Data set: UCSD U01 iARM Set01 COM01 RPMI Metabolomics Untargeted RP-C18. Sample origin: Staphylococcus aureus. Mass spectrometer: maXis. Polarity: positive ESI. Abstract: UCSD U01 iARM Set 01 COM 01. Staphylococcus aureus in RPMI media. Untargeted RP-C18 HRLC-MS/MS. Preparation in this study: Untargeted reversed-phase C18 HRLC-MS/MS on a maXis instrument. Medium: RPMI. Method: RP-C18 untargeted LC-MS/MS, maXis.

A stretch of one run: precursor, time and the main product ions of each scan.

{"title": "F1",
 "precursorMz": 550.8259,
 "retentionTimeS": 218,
 "mz": [70.076, 133.073, 136.089, 155.095, 183.164, 213.103, 217.150, 230.130, 231.133, 235.161, 240.188, 245.146, 252.152, 263.157, 337.246, 338.249, 365.241, 399.227],
 "intensity": [1717, 821, 3672, 2863, 2180, 1750, 2121, 9999, 1151, 2132, 903, 1606, 1499, 1084, 4245, 925, 2558, 1036]}

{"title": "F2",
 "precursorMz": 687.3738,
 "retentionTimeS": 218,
 "mz": [70.076, 167.096, 183.164, 184.123, 185.107, 189.102, 212.119, 217.099, 229.172, 230.174, 288.138, 309.165, 343.220, 440.278, 516.240, 534.251, 535.254, 647.343],
 "intensity": [958, 936, 585, 446, 673, 706, 2023, 2534, 9999, 1564, 886, 890, 499, 1581, 611, 2344, 656, 720]}

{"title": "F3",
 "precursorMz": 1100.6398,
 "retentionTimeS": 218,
 "mz": [230.130, 245.146, 263.158, 337.246, 360.214, 365.242, 366.245, 440.278, 594.359, 595.362, 596.365, 609.375, 610.378, 838.494, 839.497, 871.521, 872.525, 1100.641],
 "intensity": [926, 495, 426, 1296, 510, 2583, 504, 506, 8412, 2481, 463, 1230, 407, 3178, 1338, 1520, 668, 9999]}

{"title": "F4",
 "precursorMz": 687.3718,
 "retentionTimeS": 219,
 "mz": [70.076, 167.095, 183.164, 184.122, 185.107, 189.102, 212.119, 217.098, 229.171, 230.174, 244.147, 288.138, 309.166, 440.277, 516.241, 534.250, 535.253, 647.339],
 "intensity": [1055, 989, 809, 525, 719, 834, 1963, 2436, 9999, 1341, 563, 1006, 873, 1304, 657, 2043, 614, 565]}

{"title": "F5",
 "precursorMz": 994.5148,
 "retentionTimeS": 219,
 "mz": [233.145, 261.141, 358.159, 359.143, 376.210, 377.214, 484.305, 489.299, 505.234, 506.222, 591.313, 601.296, 618.323, 619.312, 620.313, 878.452, 879.443, 994.514],
 "intensity": [2424, 5571, 2286, 1461, 9999, 2157, 2519, 2207, 3352, 2178, 1368, 1500, 5322, 4606, 1361, 1276, 1523, 2815]}

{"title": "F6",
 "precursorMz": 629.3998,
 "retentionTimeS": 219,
 "mz": [70.076, 120.093, 127.099, 155.095, 183.164, 211.160, 217.150, 229.171, 231.186, 245.145, 284.157, 302.169, 328.244, 329.246, 383.253, 399.227, 484.320, 629.401],
 "intensity": [1255, 887, 2575, 6367, 7636, 5991, 1500, 2118, 1452, 1307, 1819, 1372, 9999, 2095, 1633, 1675, 843, 1422]}

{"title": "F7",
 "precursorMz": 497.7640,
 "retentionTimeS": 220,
 "mz": [70.075, 86.106, 110.082, 116.082, 120.093, 136.088, 155.094, 183.163, 185.070, 217.147, 229.172, 230.094, 233.146, 244.110, 247.122, 248.105, 358.159, 359.145],
 "intensity": [4812, 2136, 1839, 9999, 2905, 9252, 2773, 4082, 1716, 2531, 2658, 2751, 3257, 1573, 1640, 1653, 2334, 2612]}

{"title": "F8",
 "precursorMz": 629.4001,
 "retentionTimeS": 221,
 "mz": [70.076, 120.093, 127.099, 155.095, 183.163, 184.166, 211.160, 217.149, 229.171, 231.187, 245.145, 284.158, 302.169, 328.244, 329.247, 383.252, 399.228, 629.402],
 "intensity": [1539, 1206, 3576, 7021, 8529, 1084, 5952, 1678, 3291, 1456, 1739, 2189, 1531, 9999, 2008, 2169, 1600, 1427]}

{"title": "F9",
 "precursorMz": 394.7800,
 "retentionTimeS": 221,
 "mz": [70.076, 110.083, 166.075, 169.146, 183.163, 197.144, 209.155, 217.150, 220.123, 223.169, 229.171, 233.155, 237.151, 251.167, 261.152, 279.164, 350.241, 376.220],
 "intensity": [4043, 6284, 6440, 3623, 2182, 3518, 2292, 2016, 3278, 1857, 4069, 2007, 9999, 2197, 2372, 1832, 4799, 3342]}

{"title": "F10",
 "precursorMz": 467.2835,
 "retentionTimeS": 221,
 "mz": [70.076, 86.107, 110.083, 116.082, 120.093, 138.079, 183.164, 197.143, 201.138, 211.158, 212.118, 223.172, 229.171, 244.150, 245.092, 251.170, 380.215, 461.315],
 "intensity": [5224, 3217, 9999, 6591, 1377, 1066, 2685, 970, 1561, 1377, 2536, 3064, 3169, 1002, 1609, 3300, 2263, 1002]}

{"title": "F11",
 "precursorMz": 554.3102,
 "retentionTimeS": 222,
 "mz": [70.076, 116.082, 136.088, 155.095, 183.164, 211.161, 213.103, 217.150, 229.171, 230.130, 231.116, 235.161, 245.145, 252.152, 263.157, 337.245, 338.249, 365.242],
 "intensity": [4370, 1752, 5912, 4245, 5600, 4572, 1705, 2898, 9999, 8349, 2641, 2450, 2293, 1841, 2405, 4309, 1504, 2191]}

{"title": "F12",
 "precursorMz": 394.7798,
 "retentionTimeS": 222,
 "mz": [70.077, 110.083, 116.081, 136.089, 166.074, 183.164, 209.156, 220.123, 223.170, 227.133, 229.172, 233.157, 237.153, 238.154, 251.167, 261.151, 350.240, 376.223],
 "intensity": [2280, 5244, 1749, 1638, 5776, 1573, 2656, 2939, 1865, 1730, 4831, 1814, 9999, 1379, 1385, 2719, 6127, 3064]}

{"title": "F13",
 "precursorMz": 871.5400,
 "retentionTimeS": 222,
 "mz": [169.111, 213.175, 217.149, 227.119, 245.144, 284.216, 316.188, 344.203, 345.206, 381.273, 491.279, 500.354, 528.349, 588.337, 589.339, 659.378, 660.380, 871.542],
 "intensity": [625, 828, 1100, 1700, 1222, 895, 785, 9999, 1793, 605, 843, 714, 1239, 5976, 2147, 1839, 693, 3359]}

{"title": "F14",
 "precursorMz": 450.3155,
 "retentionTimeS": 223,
 "mz": [70.076, 86.107, 110.083, 116.082, 120.093, 178.147, 183.164, 211.160, 217.150, 223.170, 226.136, 229.173, 233.155, 251.167, 279.165, 348.223, 392.253, 433.315],
 "intensity": [4528, 3286, 9999, 6718, 2223, 1134, 2381, 1582, 1473, 1378, 1053, 2458, 1044, 2074, 1930, 3335, 1157, 1848]}

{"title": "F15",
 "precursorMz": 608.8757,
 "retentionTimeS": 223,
 "mz": [70.076, 86.108, 110.083, 116.082, 136.089, 183.164, 185.178, 200.154, 211.160, 213.101, 217.150, 229.171, 230.131, 244.146, 245.139, 326.227, 337.245, 364.186],
 "intensity": [4804, 4306, 2510, 4987, 3955, 6664, 2129, 2350, 4853, 2054, 5161, 9999, 7470, 2766, 4099, 2390, 3064, 2156]}

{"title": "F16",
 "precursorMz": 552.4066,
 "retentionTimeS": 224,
 "mz": [70.076, 86.107, 136.088, 155.095, 183.163, 184.166, 211.159, 212.163, 217.149, 229.171, 230.130, 230.174, 245.144, 324.249, 337.245, 342.260, 439.318, 552.407],
 "intensity": [1495, 885, 784, 604, 4055, 439, 5146, 707, 565, 9999, 1471, 1507, 447, 1167, 848, 514, 424, 1278]}

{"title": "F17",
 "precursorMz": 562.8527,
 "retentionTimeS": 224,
 "mz": [70.076, 120.092, 171.163, 199.123, 199.159, 217.149, 227.119, 229.135, 245.145, 292.185, 342.203, 344.204, 358.234, 427.296, 455.292, 456.295, 472.320, 555.361],
 "intensity": [2614, 3369, 8920, 6918, 3347, 3452, 8383, 3452, 5629, 2425, 7592, 9999, 2539, 3867, 9643, 3232, 4899, 3379]}

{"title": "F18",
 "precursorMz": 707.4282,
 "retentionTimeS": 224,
 "mz": [70.076, 110.082, 116.081, 169.111, 183.163, 186.139, 211.160, 214.133, 226.136, 229.170, 230.130, 244.147, 245.142, 284.142, 326.226, 344.203, 600.868, 601.373],
 "intensity": [2286, 1758, 3186, 1872, 4135, 9999, 3994, 2041, 1802, 6323, 2015, 2529, 2064, 3015, 2245, 1758, 2812, 2103]}

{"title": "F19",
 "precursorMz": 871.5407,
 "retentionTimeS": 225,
 "mz": [211.160, 215.154, 217.149, 227.119, 229.171, 230.130, 244.146, 245.142, 326.193, 344.203, 457.293, 458.295, 549.297, 588.337, 600.383, 701.426, 702.428, 871.541],
 "intensity": [2344, 2558, 3513, 4538, 4958, 4438, 2583, 3735, 3986, 9208, 9999, 2470, 4506, 6010, 2335, 6039, 2636, 6616]}

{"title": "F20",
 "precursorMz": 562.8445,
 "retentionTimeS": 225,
 "mz": [70.075, 72.090, 120.091, 171.160, 199.120, 199.156, 217.146, 227.115, 229.131, 245.141, 342.197, 344.198, 358.229, 427.289, 455.285, 456.288, 472.312, 555.352],
 "intensity": [3252, 2422, 3984, 8515, 6601, 2439, 4116, 7250, 3530, 5927, 8437, 8241, 2844, 4162, 9999, 3005, 5205, 3127]}

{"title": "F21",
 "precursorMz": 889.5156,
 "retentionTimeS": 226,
 "mz": [217.145, 229.167, 235.157, 245.141, 263.153, 286.190, 360.208, 383.246, 384.250, 399.220, 530.319, 627.376, 628.379, 889.517],
 "intensity": [917, 2389, 402, 1044, 875, 1102, 893, 9999, 2159, 601, 524, 4013, 1556, 2961]}

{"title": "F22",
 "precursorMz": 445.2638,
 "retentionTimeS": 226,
 "mz": [70.075, 120.090, 127.097, 136.086, 137.089, 155.092, 217.146, 218.150, 229.167, 230.171, 235.157, 236.162, 245.142, 263.154, 286.191, 302.165, 383.248, 399.220],
 "intensity": [1942, 663, 1116, 9999, 757, 2912, 4030, 886, 5707, 771, 2258, 571, 2627, 736, 1899, 706, 1600, 1476]}

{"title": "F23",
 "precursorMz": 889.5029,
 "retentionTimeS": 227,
 "mz": [217.143, 229.164, 245.138, 263.149, 286.186, 360.203, 383.241, 384.243, 399.214, 530.311, 627.366, 628.369, 889.503],
 "intensity": [876, 2311, 1045, 904, 1051, 898, 9999, 2214, 600, 512, 4030, 1588, 2986]}

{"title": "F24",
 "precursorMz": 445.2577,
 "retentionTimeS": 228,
 "mz": [70.074, 120.089, 127.094, 136.084, 137.087, 155.090, 217.142, 218.147, 229.164, 230.167, 235.153, 245.137, 246.141, 263.148, 286.186, 302.158, 383.241, 399.215],
 "intensity": [1599, 855, 1255, 9999, 882, 3222, 4047, 512, 5927, 983, 2448, 2844, 416, 839, 1764, 682, 1774, 1137]}

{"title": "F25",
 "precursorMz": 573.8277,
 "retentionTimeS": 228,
 "mz": [70.074, 72.089, 120.089, 171.158, 199.116, 199.153, 217.142, 227.111, 229.128, 229.164, 245.137, 342.191, 344.192, 427.283, 455.278, 472.303, 474.758, 475.257],
 "intensity": [5219, 2546, 3242, 9999, 5346, 3298, 3881, 6274, 2854, 4377, 5371, 5746, 6694, 2502, 5873, 3989, 3589, 2588]}

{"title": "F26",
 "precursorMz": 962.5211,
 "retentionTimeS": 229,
 "mz": [217.142, 227.112, 245.138, 268.175, 326.182, 327.184, 471.237, 473.252, 548.286, 549.289, 570.307, 641.345, 740.417, 741.419, 792.412, 793.414, 794.417, 962.521],
 "intensity": [2004, 3523, 2062, 1570, 5898, 931, 2154, 1759, 9999, 2883, 2680, 965, 2326, 1068, 7221, 3557, 915, 7431]}

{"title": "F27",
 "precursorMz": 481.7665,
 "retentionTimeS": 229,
 "mz": [70.074, 72.089, 86.105, 110.078, 120.089, 121.093, 143.125, 171.123, 199.117, 217.142, 218.146, 223.118, 227.112, 228.117, 229.163, 245.137, 326.182, 471.240],
 "intensity": [1472, 670, 674, 815, 9999, 841, 687, 699, 1413, 3366, 604, 1468, 4572, 872, 1456, 2600, 1996, 1456]}

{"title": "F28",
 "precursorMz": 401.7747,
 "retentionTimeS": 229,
 "mz": [70.074, 110.079, 138.075, 166.070, 178.144, 183.158, 211.153, 223.166, 229.164, 233.148, 234.133, 243.144, 251.160, 252.161, 261.143, 364.245, 365.249, 376.210],
 "intensity": [2566, 5146, 1377, 3674, 1363, 1363, 1171, 3589, 3296, 1521, 2240, 1866, 9999, 1266, 1521, 4265, 1296, 2080]}

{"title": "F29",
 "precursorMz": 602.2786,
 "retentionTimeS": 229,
 "mz": [70.073, 116.079, 120.089, 136.084, 155.090, 167.090, 183.158, 212.112, 217.142, 218.146, 229.163, 245.138, 263.149, 329.192, 337.235, 340.143, 360.203, 365.229],
 "intensity": [2844, 1948, 1236, 2154, 1483, 1443, 1784, 1355, 9999, 1584, 2235, 4865, 2085, 1888, 2300, 3586, 1673, 1603]}

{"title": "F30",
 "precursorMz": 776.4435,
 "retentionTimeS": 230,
 "mz": [197.137, 229.164, 230.123, 245.123, 246.126, 296.207, 331.172, 342.192, 355.172, 395.277, 397.256, 455.278, 583.339, 584.343, 626.367, 707.426, 725.437, 726.440],
 "intensity": [1067, 655, 2116, 9999, 1277, 1694, 1359, 911, 755, 811, 583, 1226, 3249, 1274, 1139, 973, 2033, 958]}

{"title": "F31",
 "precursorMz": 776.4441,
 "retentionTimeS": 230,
 "mz": [197.137, 229.164, 230.123, 245.123, 246.126, 296.207, 331.173, 342.193, 355.172, 395.277, 455.279, 472.304, 583.339, 584.343, 626.368, 707.428, 725.438, 726.440],
 "intensity": [1311, 794, 2247, 9999, 1255, 1736, 1352, 1052, 778, 864, 1334, 666, 3401, 1194, 1029, 1012, 2043, 939]}

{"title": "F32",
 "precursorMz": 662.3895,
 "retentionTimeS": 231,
 "mz": [70.074, 86.105, 169.142, 197.137, 199.116, 229.163, 245.123, 246.126, 296.207, 297.200, 298.187, 342.191, 397.257, 455.279, 496.327, 497.330, 583.339, 584.341],
 "intensity": [1044, 621, 600, 897, 831, 927, 9999, 1205, 768, 631, 2104, 1268, 2438, 1252, 2372, 705, 2342, 713]}

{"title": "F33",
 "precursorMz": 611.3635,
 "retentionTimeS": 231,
 "mz": [70.074, 86.105, 120.088, 169.142, 197.138, 201.132, 245.123, 246.127, 296.207, 342.192, 343.195, 395.277, 427.283, 455.278, 472.304, 492.330, 583.340, 584.342],
 "intensity": [1444, 679, 748, 1551, 2732, 880, 9999, 1456, 2998, 1907, 610, 1561, 908, 1748, 600, 872, 2148, 903]}

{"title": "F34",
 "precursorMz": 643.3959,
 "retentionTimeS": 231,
 "mz": [70.073, 120.089, 127.095, 136.083, 155.090, 183.158, 206.138, 211.153, 217.143, 229.165, 245.128, 266.123, 284.146, 319.223, 342.249, 343.254, 351.213, 583.340],
 "intensity": [2420, 1966, 3098, 1924, 6010, 9999, 2201, 6806, 2605, 7416, 2878, 2568, 2308, 2863, 7802, 2026, 2561, 2949]}

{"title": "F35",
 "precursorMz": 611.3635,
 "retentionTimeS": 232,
 "mz": [70.074, 86.104, 120.088, 169.142, 195.121, 197.137, 217.141, 245.123, 246.126, 296.207, 342.192, 395.278, 427.283, 455.277, 456.280, 492.331, 583.340, 584.342],
 "intensity": [1549, 927, 931, 1647, 722, 3110, 763, 9999, 1438, 3361, 2074, 1388, 803, 1875, 601, 889, 2276, 871]}

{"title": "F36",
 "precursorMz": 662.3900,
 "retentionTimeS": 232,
 "mz": [70.074, 169.142, 183.157, 197.137, 199.116, 211.152, 217.143, 229.163, 244.138, 245.122, 246.126, 297.198, 298.186, 342.193, 397.255, 455.279, 496.326, 583.339],
 "intensity": [1496, 811, 676, 799, 939, 717, 760, 1942, 2474, 9999, 1313, 723, 2018, 1417, 2129, 1691, 1857, 1955]}

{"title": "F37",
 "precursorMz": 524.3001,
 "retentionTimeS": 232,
 "mz": [70.073, 110.079, 130.073, 155.070, 169.084, 181.107, 183.156, 211.155, 215.148, 225.148, 229.164, 266.141, 282.170, 283.174, 310.166, 395.242, 411.216, 524.304],
 "intensity": [3103, 3012, 3054, 1964, 5097, 3159, 2541, 1603, 9130, 4340, 7958, 2137, 6850, 1654, 9999, 3938, 3835, 1835]}

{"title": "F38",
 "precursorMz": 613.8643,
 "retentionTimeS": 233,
 "mz": [70.073, 86.105, 120.089, 169.142, 197.137, 217.142, 229.164, 245.123, 246.127, 255.121, 283.118, 296.207, 342.192, 395.275, 455.278, 492.330, 583.340, 584.340],
 "intensity": [1477, 1044, 1235, 1612, 3347, 875, 1262, 9999, 1554, 1043, 857, 3103, 2110, 1642, 1900, 1037, 2422, 937]}

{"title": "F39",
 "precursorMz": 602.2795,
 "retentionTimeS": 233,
 "mz": [70.074, 110.078, 116.079, 120.089, 136.085, 155.090, 167.089, 183.157, 217.143, 218.146, 229.163, 230.123, 244.140, 245.135, 263.150, 340.143, 342.197, 360.203],
 "intensity": [2512, 1029, 2279, 1409, 1510, 1005, 1317, 1628, 9999, 1660, 3261, 926, 962, 5078, 1888, 3261, 1127, 2566]}

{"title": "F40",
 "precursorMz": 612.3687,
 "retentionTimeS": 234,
 "mz": [70.073, 120.088, 171.157, 197.138, 199.117, 199.153, 217.141, 227.112, 229.127, 245.124, 296.206, 342.192, 344.192, 427.281, 455.277, 472.306, 583.338, 584.340],
 "intensity": [2807, 2385, 7226, 3464, 4052, 9999, 2073, 5546, 2644, 8852, 2199, 5078, 8515, 2680, 5317, 2121, 9086, 3164]}

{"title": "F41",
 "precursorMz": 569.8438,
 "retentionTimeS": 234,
 "mz": [70.073, 86.104, 120.088, 171.157, 183.158, 185.174, 199.117, 213.169, 217.143, 227.112, 229.163, 245.124, 342.191, 358.213, 427.283, 455.278, 456.281, 472.304],
 "intensity": [3745, 2337, 3337, 3352, 1865, 3708, 2312, 3825, 2829, 3435, 6738, 9999, 6201, 3340, 2768, 5942, 2044, 2854]}

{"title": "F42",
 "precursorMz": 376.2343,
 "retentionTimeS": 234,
 "mz": [106.073, 118.072, 132.090, 145.108, 146.065, 174.135, 175.139, 217.142, 218.147, 231.158, 263.148, 264.149],
 "intensity": [2390, 1511, 502, 629, 405, 9999, 1727, 2059, 490, 2113, 4760, 839]}

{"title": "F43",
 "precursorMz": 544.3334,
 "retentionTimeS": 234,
 "mz": [70.074, 110.079, 116.079, 120.089, 127.095, 155.090, 183.158, 211.152, 217.142, 223.162, 229.163, 245.136, 251.160, 279.157, 348.215, 349.218, 392.240, 461.300],
 "intensity": [3498, 6088, 7094, 2063, 8422, 9999, 5141, 3100, 2496, 2267, 5644, 2178, 2763, 2510, 4187, 1712, 2473, 4072]}

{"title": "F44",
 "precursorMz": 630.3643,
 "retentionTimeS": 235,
 "mz": [70.074, 86.104, 110.079, 116.078, 155.091, 183.158, 187.116, 211.152, 217.141, 229.164, 230.167, 231.132, 244.139, 245.133, 255.119, 259.128, 283.119, 583.338],
 "intensity": [2026, 777, 944, 812, 742, 2328, 1814, 1810, 1060, 9999, 1190, 954, 1435, 933, 1077, 834, 1029, 718]}

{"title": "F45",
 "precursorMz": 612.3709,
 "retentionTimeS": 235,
 "mz": [70.074, 120.089, 171.158, 199.116, 199.153, 217.142, 227.111, 229.127, 245.135, 342.192, 344.193, 427.282, 455.276, 472.304, 486.284, 555.343, 583.338, 584.341],
 "intensity": [1903, 2304, 8027, 4135, 9999, 2071, 4953, 2715, 3242, 4294, 7480, 2066, 4340, 1871, 1555, 1551, 6254, 2458]}

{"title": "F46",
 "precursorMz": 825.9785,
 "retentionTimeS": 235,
 "mz": [197.137, 199.116, 227.111, 229.126, 230.122, 244.139, 296.207, 331.171, 344.192, 345.196, 395.276, 455.277, 583.338, 584.341, 626.366, 707.426, 725.436, 726.439],
 "intensity": [1256, 1634, 2995, 1162, 3232, 1125, 2156, 1969, 9999, 1648, 1335, 1504, 5102, 1804, 1802, 1772, 4238, 1898]}

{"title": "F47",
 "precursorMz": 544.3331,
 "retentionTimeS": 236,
 "mz": [70.073, 86.106, 110.079, 116.079, 120.088, 127.094, 155.089, 183.157, 211.153, 217.140, 223.157, 229.163, 245.136, 251.159, 279.153, 348.214, 392.239, 461.299],
 "intensity": [3584, 1975, 6630, 6655, 4345, 8075, 9330, 4113, 3540, 1816, 1903, 9999, 2282, 3257, 2466, 5551, 2629, 2480]}

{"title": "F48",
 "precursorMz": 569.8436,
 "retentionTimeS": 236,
 "mz": [70.073, 86.103, 120.090, 171.157, 183.157, 185.173, 199.117, 199.153, 215.147, 217.143, 226.126, 227.112, 229.164, 230.120, 245.125, 342.191, 455.278, 456.279],
 "intensity": [3640, 1850, 1742, 2800, 2047, 2142, 1684, 1592, 1471, 1697, 1479, 1968, 9999, 1542, 3554, 3193, 3076, 1559]}

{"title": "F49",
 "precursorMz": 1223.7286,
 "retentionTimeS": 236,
 "mz": [342.191, 344.192, 455.278, 472.252, 583.338, 584.341, 682.410, 752.486, 753.488, 880.548, 881.552, 882.554, 926.519, 927.523, 928.522, 1025.588, 1221.717, 1223.731],
 "intensity": [1244, 1373, 1789, 1211, 4738, 1638, 1085, 1971, 783, 5986, 2546, 797, 9999, 4577, 1411, 1115, 874, 9281]}

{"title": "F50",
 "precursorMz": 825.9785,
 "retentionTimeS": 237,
 "mz": [197.137, 199.116, 227.112, 230.123, 244.138, 296.207, 331.171, 342.191, 344.192, 345.195, 395.276, 455.278, 583.338, 584.341, 626.366, 707.425, 725.436, 726.439],
 "intensity": [1446, 1893, 3584, 3105, 1494, 2656, 2059, 1344, 9999, 1815, 1391, 1600, 4965, 1864, 1775, 1789, 3867, 1714]}

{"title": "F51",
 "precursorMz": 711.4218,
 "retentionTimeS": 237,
 "mz": [70.073, 199.116, 227.111, 229.127, 245.125, 247.138, 296.207, 298.186, 342.192, 344.192, 345.195, 397.256, 398.259, 455.277, 496.326, 497.328, 583.339, 584.340],
 "intensity": [964, 3493, 5131, 2169, 1261, 1131, 950, 2759, 1565, 9999, 2053, 3828, 920, 1817, 3598, 1071, 3874, 1437]}

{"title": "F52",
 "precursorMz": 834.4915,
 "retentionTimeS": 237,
 "mz": [197.137, 199.116, 227.112, 229.163, 230.123, 244.138, 245.126, 296.207, 331.171, 344.192, 345.196, 455.276, 583.337, 584.340, 626.366, 707.424, 725.436, 726.439],
 "intensity": [1456, 1503, 3554, 1406, 3774, 3293, 2364, 2622, 2502, 9999, 2009, 1537, 5019, 1728, 1710, 1982, 4345, 1985]}

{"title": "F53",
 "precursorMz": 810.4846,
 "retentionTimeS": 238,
 "mz": [70.074, 200.148, 229.163, 244.138, 245.125, 263.149, 264.152, 308.207, 344.192, 360.202, 361.206, 638.365],
 "intensity": [446, 688, 934, 506, 415, 3925, 558, 432, 447, 9999, 2129, 843]}

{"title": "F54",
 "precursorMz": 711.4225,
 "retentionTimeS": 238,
 "mz": [70.073, 197.137, 199.116, 227.111, 229.127, 245.125, 247.139, 296.208, 298.186, 342.191, 344.192, 345.195, 397.256, 455.277, 496.325, 497.327, 583.338, 584.343],
 "intensity": [990, 1099, 4084, 4978, 2178, 1214, 1114, 1037, 2998, 1974, 9999, 2131, 3794, 1933, 3340, 1070, 3803, 1273]}

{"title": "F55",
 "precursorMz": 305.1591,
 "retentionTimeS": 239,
 "mz": [130.073, 131.074, 132.052, 146.067, 156.051, 157.085, 158.068, 159.072, 172.122, 173.078, 174.064, 175.095, 186.089, 186.137, 198.135, 201.074, 219.085, 243.158],
 "intensity": [6738, 663, 8993, 1365, 841, 3305, 9999, 786, 1189, 1294, 2209, 3342, 658, 687, 925, 726, 4555, 938]}

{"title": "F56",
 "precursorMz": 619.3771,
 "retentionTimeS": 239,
 "mz": [70.074, 199.115, 213.169, 227.113, 229.163, 245.128, 342.191, 344.192, 393.983, 413.987, 415.983, 455.276, 455.999, 476.005, 478.001, 540.019, 558.031, 583.338],
 "intensity": [1091, 1231, 1028, 1787, 1460, 1112, 1066, 1805, 1393, 1050, 1337, 1367, 1141, 1680, 4065, 9999, 3737, 2732]}

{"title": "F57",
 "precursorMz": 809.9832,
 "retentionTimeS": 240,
 "mz": [70.073, 183.157, 186.132, 200.148, 211.152, 229.163, 244.138, 263.149, 264.151, 284.132, 326.217, 344.193, 360.202, 361.206, 638.366, 700.913],
 "intensity": [403, 477, 628, 550, 549, 1187, 467, 4126, 627, 421, 404, 509, 9999, 2190, 828, 404]}

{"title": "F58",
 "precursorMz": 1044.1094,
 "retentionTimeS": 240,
 "mz": [245.122, 246.125, 342.191, 355.172, 373.183, 455.277, 472.304, 555.343, 583.338, 584.340, 638.366, 827.449, 828.452, 829.456, 865.498, 926.519, 1032.632, 1033.634],
 "intensity": [9999, 1146, 696, 674, 757, 987, 599, 416, 3708, 1166, 657, 4309, 1831, 531, 580, 407, 977, 489]}

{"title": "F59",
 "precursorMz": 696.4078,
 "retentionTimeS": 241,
 "mz": [70.074, 86.104, 120.089, 155.126, 200.148, 217.142, 228.143, 229.163, 245.123, 246.127, 342.192, 409.256, 427.281, 455.277, 472.305, 583.337, 584.340, 638.367],
 "intensity": [1383, 957, 1031, 1108, 4545, 1344, 1518, 1092, 9999, 1332, 2195, 1025, 1031, 2304, 992, 3159, 1289, 1882]}

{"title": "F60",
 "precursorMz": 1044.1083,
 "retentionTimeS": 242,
 "mz": [245.122, 246.126, 342.192, 355.171, 356.158, 373.182, 455.277, 472.304, 555.343, 583.338, 584.340, 638.365, 827.449, 828.451, 829.454, 865.497, 1032.632, 1033.637],
 "intensity": [9999, 1139, 977, 779, 451, 692, 1141, 632, 456, 3842, 1219, 757, 4294, 1787, 487, 637, 1003, 558]}
